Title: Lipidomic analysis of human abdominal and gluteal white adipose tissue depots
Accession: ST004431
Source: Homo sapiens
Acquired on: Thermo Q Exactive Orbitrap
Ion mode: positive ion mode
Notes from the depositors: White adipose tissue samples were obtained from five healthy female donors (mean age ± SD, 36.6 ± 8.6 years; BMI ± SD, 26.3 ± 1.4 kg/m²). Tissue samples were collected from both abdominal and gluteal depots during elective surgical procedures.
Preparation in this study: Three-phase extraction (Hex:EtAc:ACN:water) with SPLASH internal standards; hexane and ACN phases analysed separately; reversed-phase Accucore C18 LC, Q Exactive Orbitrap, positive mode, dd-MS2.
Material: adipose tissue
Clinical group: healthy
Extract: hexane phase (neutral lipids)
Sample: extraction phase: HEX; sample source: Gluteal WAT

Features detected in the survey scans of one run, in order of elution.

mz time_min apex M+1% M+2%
371.1635 10.37 5.3e5 22 -
385.1791 10.37 2.5e5 - -
447.3842 10.37 2.2e5 - -
904.8327 10.37 2.1e5 59 -
368.8835 10.37 1.6e5 - -
442.1259 10.37 1.1e5 - -
497.4579 10.37 1.1e5 - -
365.2784 10.37 1.0e5 - -
477.0977 10.37 9.6e4 - -
504.4432 10.37 9.0e4 - -
257.1906 10.37 8.6e4 - -
495.3829 10.37 8.3e4 - -
374.0639 10.37 7.3e4 - -
780.6363 10.41 3.9e5 51 -
672.5438 10.41 3.2e5 43 -
343.1320 10.41 3.0e5 - -
580.4951 10.41 2.5e5 - -
524.5052 10.41 2.0e5 - -
585.4509 10.41 2.0e5 - -
546.4887 10.41 1.7e5 - -
511.4736 10.41 1.3e5 - -
686.5577 10.41 1.3e5 - -
872.7727 10.41 9.8e4 - -
608.5269 10.41 9.7e4 - -
906.7769 10.41 8.6e4 - -
556.5309 10.41 8.6e4 - -
478.8452 10.41 7.3e4 - -
916.7986 10.41 6.2e4 - -
662.5020 10.46 2.6e5 - -
576.4983 10.46 2.5e5 - -
423.2001 10.46 2.4e5 - -
533.4555 10.46 2.2e5 - -
632.5285 10.46 2.1e5 - -
642.5324 10.46 1.7e5 44 -
900.8032 10.46 1.5e5 - -
544.4236 10.46 1.2e5 - -
696.5789 10.46 8.2e4 - -
456.1416 10.46 8.0e4 - -
429.2615 10.46 7.7e4 - -
774.2536 10.50 1.2e6 72 56
561.4503 10.50 6.5e5 - -
754.6204 10.50 1.7e5 - -
890.7818 10.50 1.7e5 - -
651.8681 10.50 1.1e5 - -
474.3438 10.50 8.6e4 - -
698.5940 10.50 7.6e4 - -
577.4446 10.55 6.4e5 - -
556.4945 10.55 5.5e5 39 -
794.7241 10.55 1.6e5 - -
722.5302 10.59 1.2e6 - -
680.4324 10.59 1.1e6 60 -
745.4925 10.59 9.8e5 54 -
721.5080 10.59 7.8e5 45 -
664.5336 10.59 5.0e5 - -
563.4676 10.59 3.7e5 - -
750.5227 10.59 3.0e5 - -
780.5344 10.59 2.8e5 - -
383.3164 10.59 2.4e5 - -
528.4271 10.59 2.1e5 - -
847.7596 10.59 1.8e5 - -
424.8979 10.59 1.7e5 - -
446.3488 10.59 1.3e5 - -
585.5295 10.59 1.3e5 - -
752.5384 10.64 1.2e6 47 -
731.4922 10.64 9.1e5 55 -
706.4947 10.64 6.1e5 57 -
821.4101 10.64 5.3e5 - -
770.4154 10.64 4.3e5 - -
743.3932 10.64 4.3e5 - -
792.6054 10.64 3.1e5 62 -
662.9007 10.64 1.9e5 - -
388.2550 10.64 1.6e5 - -
821.7442 10.64 1.5e5 - -
371.2803 10.64 1.4e5 - -
668.5468 10.64 1.4e5 - -
571.4616 10.64 1.3e5 - -
342.8694 10.64 9.4e4 - -
835.5249 10.68 5.9e5 - -
680.5589 10.68 4.9e5 - -
708.5767 10.68 4.3e5 - -
680.5765 10.68 3.6e5 - -
685.4859 10.68 3.3e5 - -
668.6201 10.68 2.9e5 - -
1045.6507 10.68 2.5e5 54 -
751.5540 10.68 1.6e5 - -
464.8956 10.68 1.5e5 - -
505.8924 10.68 8.6e4 - -
564.4998 10.77 8.8e5 28 -
547.4733 10.77 6.0e5 50 -
1075.7127 10.77 4.1e5 65 -
432.2816 10.77 1.3e5 - -
284.8705 10.77 9.4e4 - -
491.3764 10.77 9.0e4 - -
377.3271 10.77 7.7e4 - -
582.5101 10.82 1.0e6 39 -
613.4817 10.82 7.9e5 62 -
587.4660 10.82 6.3e5 36 -
629.4568 10.82 2.2e5 43 -
337.2740 10.82 1.4e5 - -
369.4294 10.82 1.2e5 - -
681.9981 10.82 1.1e5 - -
373.2957 10.82 1.1e5 - -
918.8127 10.82 8.7e4 - -
746.5650 10.82 7.4e4 - -
553.4153 10.86 3.2e5 - -
533.4555 10.86 2.0e5 - -
255.1597 10.86 1.2e5 - -
518.3708 10.86 8.0e4 - -
598.4450 10.86 6.8e4 - -
306.8524 10.90 1.2e5 - -
549.9191 10.90 1.1e5 - -
656.5490 10.90 9.8e4 - -
385.8738 10.90 8.9e4 - -
305.9128 10.90 8.0e4 - -
786.6014 10.90 7.6e4 - -
290.8672 10.95 1.2e5 - -
317.8861 10.95 1.1e5 - -
334.8763 10.95 8.5e4 - -
375.8449 10.95 7.3e4 - -
550.2189 10.99 4.0e5 56 34
598.5060 10.99 3.0e5 45 -
1072.3107 10.99 3.0e5 - -
603.4611 10.99 1.6e5 - -
372.1669 10.99 7.0e4 - -
401.2186 10.99 6.3e4 - -
639.4975 11.04 8.5e5 38 -
655.4718 11.04 1.6e5 - -
307.8574 11.04 8.3e4 - -
644.4951 11.04 7.5e4 - -
378.9014 11.04 6.8e4 - -
546.4563 11.08 3.9e5 - -
537.3623 11.08 1.3e5 - -
760.5854 11.08 9.6e4 - -
740.6404 11.08 7.1e4 - -
341.2693 11.08 6.2e4 - -
540.3938 11.13 2.4e5 - -
927.6739 11.13 1.0e5 - -
476.3595 11.13 7.8e4 - -
259.9163 11.13 6.3e4 - -
376.2707 11.13 5.9e4 - -
734.5709 11.17 9.4e4 - -
532.3864 11.17 8.9e4 - -
315.2537 11.17 7.6e4 - -
301.2937 11.17 7.3e4 - -
682.5629 11.17 6.9e4 - -
538.5208 11.22 5.1e5 38 -
560.5027 11.22 3.6e5 - -
368.8835 11.22 1.6e5 - -
520.5103 11.22 1.5e5 - -
579.4282 11.22 7.2e4 - -
514.8779 11.22 6.5e4 - -
624.5216 11.26 1.9e5 - -
324.2175 11.26 1.3e5 - -
414.1838 11.26 9.2e4 - -
461.8301 11.26 9.0e4 - -
375.3224 11.26 7.6e4 - -
504.3620 11.26 6.3e4 - -
613.4820 11.31 3.5e5 - -
629.4777 11.31 1.0e5 - -
575.4663 11.31 9.6e4 - -
765.6452 11.31 5.9e4 - -
414.8687 11.31 5.3e4 - -
372.1368 11.40 1.1e5 - -
504.8613 11.40 7.3e4 - -
400.1825 11.40 7.2e4 - -
391.1083 11.40 7.0e4 - -
384.2083 11.44 7.0e5 - -
710.5936 11.44 1.8e5 35 -
550.6301 11.44 1.0e5 - -
456.1418 11.44 7.6e4 - -
358.2017 11.49 2.6e5 - -
615.4570 11.49 1.8e5 - -
686.5578 11.49 1.8e5 - -
741.5663 11.49 8.0e4 - -
457.2740 11.49 7.0e4 - -
532.8834 11.49 6.8e4 - -
651.3368 11.49 6.4e4 - -
272.2227 11.49 6.4e4 - -
768.6361 11.49 6.0e4 - -
295.2130 11.49 5.6e4 - -
658.5424 11.53 6.2e5 42 -
663.4970 11.53 3.7e5 - -
601.4827 11.53 1.3e5 - -
736.6104 11.53 1.1e5 - -
563.8230 11.53 6.1e4 - -
836.7352 11.53 5.6e4 - -
586.5060 11.58 1.7e5 - -
483.3797 11.58 7.6e4 - -
762.6262 11.58 7.3e4 - -
848.2740 11.62 7.4e5 80 69
417.3465 11.62 1.1e5 - -
358.8547 11.62 9.9e4 - -
256.9627 11.67 8.0e4 - -
618.5682 11.71 1.3e5 - -
396.9077 11.71 8.0e4 - -
344.2437 11.71 7.3e4 - -
369.2645 11.71 6.8e4 - -
372.0668 11.71 6.8e4 - -
561.1109 11.71 6.4e4 - -
575.4918 11.76 4.0e5 - -
568.5791 11.76 1.3e5 - -
252.9978 11.76 7.3e4 - -
495.8351 11.76 6.6e4 - -
916.7977 11.76 6.3e4 - -
279.1808 11.80 7.0e4 - -
628.4995 11.85 7.4e4 - -
282.2801 11.85 6.3e4 - -
393.2992 11.89 5.2e5 - -
452.2350 11.89 8.1e4 - -
665.5136 11.94 3.6e5 44 -
670.5630 11.94 2.4e5 39 -
675.5178 11.94 1.3e5 - -
631.4715 11.98 7.5e5 42 -
660.5580 11.98 6.1e5 47 -
634.5419 11.98 3.4e5 50 -
617.5030 11.98 2.9e5 - -
639.4977 11.98 2.5e5 - -
659.5059 11.98 2.5e5 - -
407.2845 11.98 1.6e5 - -
676.5292 11.98 1.1e5 - -
817.5735 11.98 7.3e4 - -
603.5352 11.98 6.2e4 - -
710.4746 12.03 8.2e5 49 -
605.4557 12.03 7.6e5 39 -
638.5733 12.03 5.1e5 - -
623.3688 12.03 3.4e5 - -
549.4888 12.03 3.1e5 - -
311.2582 12.03 2.6e5 - -
657.4684 12.03 2.1e5 - -
385.2108 12.03 1.1e5 - -
702.4161 12.03 8.8e4 - -
363.2940 12.03 7.5e4 - -
458.3491 12.03 7.3e4 - -
722.5945 12.03 7.1e4 - -
409.2726 12.03 6.7e4 - -
744.1712 12.07 3.2e5 72 56
633.4901 12.07 2.6e5 - -
696.5780 12.07 1.3e5 - -
537.3578 12.07 8.6e4 - -
439.8171 12.07 8.2e4 - -
446.8890 12.07 7.6e4 - -
719.8558 12.07 5.6e4 - -
563.4662 12.12 1.0e6 34 -
558.5108 12.12 3.1e5 - -
702.5381 12.12 1.1e5 - -
406.2810 12.16 6.4e5 - -
551.5526 12.16 1.2e5 - -
457.2739 12.16 7.0e4 - -
657.4872 12.20 1.4e6 41 -
664.5887 12.20 5.3e5 42 -
601.5234 12.20 4.6e5 33 -
685.5205 12.20 3.8e5 - -
680.5636 12.20 2.0e5 - -
700.5752 12.20 1.5e5 - -
340.2936 12.20 9.9e4 - -
728.6066 12.20 9.7e4 - -
255.1961 12.20 8.3e4 - -
267.2325 12.25 7.6e4 - -
325.2379 12.25 6.5e4 - -
631.4707 12.29 1.3e6 41 -
575.5048 12.29 4.6e5 40 -
337.2741 12.29 4.5e5 - -
659.5064 12.29 4.2e5 - -
564.4999 12.29 3.3e5 - -
683.4845 12.29 2.7e5 - -
684.5801 12.29 1.7e5 47 -
314.2777 12.29 1.4e5 - -
689.5334 12.29 1.3e5 - -
429.2613 12.29 7.5e4 - -
476.3086 12.29 6.8e4 - -
600.5214 12.34 8.2e5 - -
626.5371 12.34 6.8e5 41 -
605.4771 12.34 4.8e5 42 -
631.4929 12.34 3.2e5 40 -
574.5416 12.34 1.7e5 - -
647.4656 12.34 1.3e5 - -
621.4506 12.34 1.2e5 - -
326.2332 12.34 1.1e5 - -
408.2315 12.34 9.1e4 - -
266.1733 12.34 8.3e4 - -
362.2909 12.34 8.0e4 - -
656.5832 12.34 7.8e4 - -
269.1754 12.34 7.4e4 - -
378.9013 12.34 7.2e4 - -
257.1001 12.34 7.2e4 - -
504.8615 12.34 6.9e4 - -
372.0668 12.34 6.4e4 - -
934.8093 12.38 2.9e5 56 -
939.7644 12.38 2.6e5 - -
671.4876 12.38 2.6e5 - -
514.8780 12.38 6.7e4 - -
569.4348 12.43 1.2e5 - -
359.2057 12.43 7.5e4 - -
439.8730 12.43 7.1e4 - -
535.4019 12.43 7.0e4 - -
261.2220 12.43 6.6e4 - -
652.5529 12.47 4.0e5 46 -
657.5091 12.47 2.1e5 - -
908.7928 12.47 1.8e5 50 -
667.5305 12.47 1.5e5 - -
394.3025 12.47 1.4e5 - -
577.4827 12.47 1.2e5 - -
603.5351 12.47 7.1e4 - -
553.3920 12.47 6.2e4 - -
662.5738 12.51 2.2e5 - -
703.5459 12.51 8.9e4 - -
551.5526 12.56 2.4e5 - -
301.2937 12.56 6.4e4 - -
284.8704 12.56 5.7e4 - -
261.0932 12.56 5.7e4 - -
505.3541 12.60 7.4e4 - -
371.2803 12.60 6.5e4 - -
527.9064 12.60 6.3e4 - -
302.1450 12.65 1.7e5 - -
281.2118 12.65 7.3e4 - -
529.4632 12.69 4.4e5 - -
597.4872 12.69 4.2e5 - -
769.5973 12.69 2.9e5 58 -
624.5580 12.69 2.3e5 - -
678.5685 12.69 2.1e5 50 -
629.5140 12.69 2.0e5 - -
385.2354 12.69 6.1e4 - -
922.2931 12.74 4.4e5 91 77
743.5815 12.74 2.3e5 48 -
683.5243 12.74 1.5e5 - -
461.3655 12.74 8.3e4 - -
439.8172 12.74 7.9e4 - -
738.6260 12.78 3.6e5 56 -
603.4978 12.78 3.1e5 36 -
598.5422 12.78 1.9e5 - -
609.5946 12.78 1.2e5 - -
341.2330 12.78 6.6e4 - -
644.5635 12.83 2.2e5 56 -
649.5188 12.83 1.4e5 - -
717.5658 12.83 1.1e5 - -
308.2802 12.83 9.0e4 - -
795.6131 12.87 3.0e5 50 -
712.6094 12.87 2.0e5 56 -
577.4820 12.87 1.7e5 - -
341.2693 12.87 6.5e4 - -
272.2226 12.87 6.3e4 - -
562.5209 12.92 5.0e5 35 -
764.6418 12.92 4.9e5 53 -
790.6574 12.92 4.9e5 54 -
714.5895 12.92 3.1e5 42 -
614.5368 12.92 3.1e5 39 -
704.5835 12.92 2.1e5 49 -
619.4927 12.92 1.5e5 - -
724.6098 12.92 1.5e5 - -
427.8476 12.92 9.9e4 - -
456.1415 12.92 7.5e4 - -
325.2378 12.92 7.4e4 - -
453.8629 12.92 7.0e4 - -
494.8313 12.92 6.4e4 - -
419.3529 12.96 1.0e6 33 -
531.4788 12.96 1.0e6 38 -
454.8666 12.96 8.8e4 - -
391.1080 12.96 8.2e4 - -
862.7508 12.96 8.2e4 - -
901.8069 12.96 7.6e4 - -
436.8719 13.01 1.3e5 - -
301.9010 13.01 1.1e5 - -
289.2743 13.01 8.8e4 - -
696.5788 13.01 8.5e4 - -
259.9162 13.01 7.0e4 - -
480.8422 13.01 6.8e4 - -
287.2418 13.01 6.5e4 - -
385.1548 13.05 8.5e4 - -
817.5735 13.05 7.8e4 - -
342.8695 13.05 7.7e4 - -
446.8890 13.05 7.3e4 - -
371.2801 13.05 7.3e4 - -
334.8763 13.05 7.2e4 - -
535.4736 13.10 9.8e4 - -
317.1157 13.10 9.6e4 - -
454.2940 13.10 9.4e4 - -
452.2350 13.10 7.2e4 - -
728.6078 13.10 7.0e4 - -
896.7147 13.14 1.2e6 64 20
901.6701 13.14 8.9e5 60 -
301.1417 13.14 8.7e5 - -
591.3979 13.14 2.5e5 - -
861.6776 13.14 2.2e5 - -
530.5160 13.14 1.4e5 - -
349.0608 13.14 9.2e4 - -
479.2630 13.14 8.4e4 - -
725.5210 13.14 8.0e4 - -
852.7972 13.14 7.0e4 - -
439.8169 13.14 6.8e4 - -
396.9077 13.18 7.9e4 - -
866.7811 13.18 7.0e4 - -
386.8790 13.18 7.0e4 - -
267.2325 13.18 6.3e4 - -
336.1294 13.23 1.4e5 - -
725.6137 13.23 7.7e4 - -
651.3364 13.27 7.5e4 - -
818.1897 13.32 2.0e5 74 56
480.5152 13.32 1.7e5 - -
742.6211 13.32 1.3e5 - -
412.8542 13.32 8.0e4 - -
